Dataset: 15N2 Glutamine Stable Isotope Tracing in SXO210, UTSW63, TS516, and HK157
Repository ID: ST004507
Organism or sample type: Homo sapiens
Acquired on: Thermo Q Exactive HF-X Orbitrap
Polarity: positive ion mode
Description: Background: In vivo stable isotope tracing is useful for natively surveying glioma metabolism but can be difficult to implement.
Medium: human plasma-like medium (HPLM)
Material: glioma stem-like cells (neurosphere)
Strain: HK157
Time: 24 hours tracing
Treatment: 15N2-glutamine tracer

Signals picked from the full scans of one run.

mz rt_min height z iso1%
231.987 8.91 4.0e5 - -
447.065 8.91 3.6e5 - -
213.039 8.91 3.5e5 - -
237.995 8.91 3.2e5 - -
262.050 8.91 3.0e5 - -
262.033 8.91 2.5e5 - -
634.112 8.91 2.2e5 - -
224.831 8.91 2.1e5 - -
483.043 8.91 1.8e5 - -
456.090 8.91 1.6e5 - -
325.100 8.91 1.6e5 - -
483.015 8.91 1.2e5 - -
333.050 8.91 8.1e4 - -
239.105 8.91 7.2e4 - -
434.161 8.91 6.5e4 - -
213.094 8.91 5.9e4 - -
300.861 8.91 5.7e4 - -
186.123 8.91 5.5e4 - -
333.168 8.91 5.5e4 - -
77.621 8.91 5.0e4 - -
327.975 8.91 4.8e4 - -
138.066 8.91 3.2e4 - -
314.146 8.91 3.2e4 - -
505.026 8.92 1.4e5 - -
658.100 8.92 1.2e5 - -
247.052 8.92 1.1e5 - -
343.163 8.92 8.3e4 - -
841.102 8.92 8.3e4 - -
170.011 8.92 6.1e4 - -
235.092 8.92 6.0e4 - -
680.082 8.92 5.5e4 - -
464.233 8.92 5.5e4 - -
300.858 8.92 5.1e4 - -
98.060 8.92 4.9e4 - -
469.047 8.92 4.4e4 - -
777.081 8.92 4.2e4 - -
162.987 8.92 4.1e4 - -
253.969 8.94 4.3e5 - -
346.039 8.94 3.2e5 1 22
210.079 8.94 3.2e5 - -
136.061 8.94 2.9e5 - -
223.078 8.94 2.2e5 - -
223.082 8.94 1.9e5 - -
362.014 8.94 1.5e5 - -
205.081 8.94 1.4e5 - -
223.084 8.94 9.4e4 - -
130.086 8.94 9.2e4 - -
616.043 8.94 5.3e4 - -
276.065 8.94 4.7e4 - -
568.042 8.94 4.7e4 - -
262.110 8.94 4.5e4 - -
78.769 8.94 4.1e4 - -
267.038 8.96 2.4e5 - -
332.056 8.96 1.1e5 - -
588.027 8.96 1.1e5 - -
224.832 8.96 9.9e4 - -
892.286 8.96 8.9e4 - -
162.076 8.96 8.5e4 - -
830.153 8.96 8.1e4 - -
160.060 8.96 8.0e4 - -
768.120 8.96 7.1e4 - -
314.975 8.96 6.7e4 - -
289.019 8.96 6.7e4 - -
275.952 8.96 6.5e4 - -
368.022 8.96 6.2e4 - -
561.049 8.96 5.2e4 - -
383.995 8.96 5.1e4 - -
359.006 8.98 3.8e5 1 11
630.068 8.98 3.2e5 1 22
376.992 8.98 2.4e5 - -
283.011 8.98 1.5e5 - -
96.044 8.98 1.4e5 - -
405.008 8.98 1.1e5 - -
315.090 8.98 9.1e4 - -
442.963 8.98 8.3e4 - -
304.993 8.98 6.3e4 - -
398.974 8.98 5.6e4 - -
705.980 8.98 3.4e4 - -
153.063 8.98 3.2e4 - -
608.086 9.00 3.8e5 1 21
186.075 9.00 3.2e5 - -
426.989 9.00 2.9e5 - -
652.050 9.00 2.2e5 1 17
144.065 9.00 1.6e5 - -
646.042 9.00 1.3e5 - -
392.966 9.00 9.6e4 - -
126.054 9.00 8.1e4 - -
380.987 9.00 7.1e4 - -
179.982 9.00 5.2e4 - -
421.172 9.00 4.3e4 - -
168.065 9.00 4.2e4 - -
92.070 9.00 3.9e4 - -
246.916 9.00 3.7e4 - -
487.163 9.00 3.7e4 - -
85.076 9.00 3.0e4 - -
214.968 9.02 1.8e5 - -
230.942 9.02 1.3e5 - -
668.024 9.02 1.2e5 1 33
321.128 9.02 7.3e4 - -
690.007 9.02 7.0e4 - -
